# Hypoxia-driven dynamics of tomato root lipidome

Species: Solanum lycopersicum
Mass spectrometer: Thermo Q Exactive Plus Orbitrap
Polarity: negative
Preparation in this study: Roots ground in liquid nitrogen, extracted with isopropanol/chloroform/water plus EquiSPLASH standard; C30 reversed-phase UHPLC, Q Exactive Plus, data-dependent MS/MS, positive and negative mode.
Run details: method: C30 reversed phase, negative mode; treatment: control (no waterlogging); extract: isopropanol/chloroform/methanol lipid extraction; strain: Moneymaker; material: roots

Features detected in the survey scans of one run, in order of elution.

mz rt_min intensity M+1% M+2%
127.0387 26.62 1.1e5 - -
334.8548 26.62 6.1e4 - -
112.9807 26.65 2.3e5 - -
239.0597 26.73 7.3e4 - -
927.7300 26.76 2.0e5 57 24
748.6163 26.76 5.9e4 - -
112.9460 26.79 2.0e5 - -
669.6194 26.79 8.7e4 - -
145.0495 26.84 4.2e5 - -
112.9802 26.87 2.4e5 - -
597.1888 26.87 2.4e5 - -
437.2058 26.87 2.1e5 - -
915.7295 26.87 1.8e5 49 -
113.0229 26.89 3.0e5 - -
336.8557 26.92 7.9e4 - -
199.8043 26.95 9.1e4 - -
187.8880 27.00 1.8e5 - -
112.9975 27.00 9.0e4 - -
221.8783 27.03 2.6e5 - -
154.9726 27.03 2.3e5 - -
195.0244 27.03 2.2e5 - -
280.8983 27.03 1.6e5 - -
241.8563 27.03 1.6e5 - -
190.8586 27.03 1.3e5 - -
192.8896 27.03 1.2e5 - -
243.8534 27.03 1.1e5 - -
264.9344 27.03 9.3e4 - -
320.0598 27.03 8.1e4 - -
129.8780 27.03 7.7e4 - -
174.8279 27.03 6.3e4 - -
129.9745 27.03 6.3e4 - -
163.8393 27.06 3.2e5 - -
165.8363 27.06 3.1e5 - -
170.8323 27.06 2.9e5 - -
188.8870 27.06 2.1e5 - -
168.8353 27.06 2.0e5 - -
172.8291 27.06 1.4e5 - -
189.8882 27.06 1.1e5 - -
173.8682 27.06 1.0e5 - -
167.8332 27.06 1.0e5 - -
158.8921 27.06 9.3e4 - -
192.8559 27.06 7.1e4 - -
144.0267 27.06 6.0e4 - -
239.0595 27.08 1.2e5 - -
165.0399 27.08 7.2e4 - -
190.9277 27.08 5.5e4 - -
112.9461 27.11 1.5e5 - -
223.0281 27.11 5.3e4 - -
683.6348 27.14 6.7e4 - -
915.7298 27.17 3.1e5 57 -
941.7450 27.36 4.1e5 63 27
437.2057 27.36 2.2e5 - -
930.7487 27.38 1.0e5 - -
112.9805 27.44 2.1e5 - -
157.8999 27.44 6.4e4 - -
955.7605 27.49 5.3e5 67 23
243.8534 27.49 1.1e5 - -
248.8493 27.52 1.5e5 - -
929.7454 27.52 1.4e5 - -
246.8523 27.52 1.1e5 - -
250.8470 27.52 7.5e4 - -
174.8281 27.52 6.3e4 - -
165.0399 27.54 5.8e4 - -
223.0280 27.54 5.5e4 - -
943.7607 27.57 4.8e5 65 23
112.9976 27.57 9.7e4 - -
251.8852 27.57 7.6e4 - -
145.0495 27.60 4.4e5 - -
138.0184 27.65 3.7e5 - -
112.9801 27.65 2.1e5 - -
112.9461 27.65 1.8e5 - -
955.7608 27.68 3.7e5 60 -
112.9809 27.71 2.0e5 - -
384.9354 27.71 1.7e5 - -
264.9344 27.71 9.7e4 - -
397.8889 27.71 7.3e4 - -
321.8698 27.71 6.0e4 - -
213.9101 27.73 1.1e5 - -
112.9976 27.82 1.0e5 - -
943.7610 27.84 3.7e5 58 -
957.7761 27.87 2.9e5 67 -
182.9878 27.90 1.7e5 - -
112.9907 27.95 5.3e4 - -
112.9723 27.95 5.2e4 - -
969.7765 27.98 4.9e5 68 -
113.0229 28.01 3.1e5 - -
210.9159 28.03 6.7e4 - -
319.8727 28.06 1.7e5 - -
280.8983 28.09 2.3e5 - -
112.9460 28.09 1.7e5 - -
158.8921 28.09 8.3e4 - -
174.0844 28.09 5.1e4 - -
145.0494 28.11 3.9e5 - -
983.7922 28.11 1.6e5 61 30
293.0492 28.11 9.1e4 - -
112.9809 28.22 2.4e5 - -
112.9450 28.25 2.3e5 - -
112.9976 28.25 9.3e4 - -
158.8919 28.25 8.0e4 - -
233.1027 28.25 6.1e4 - -
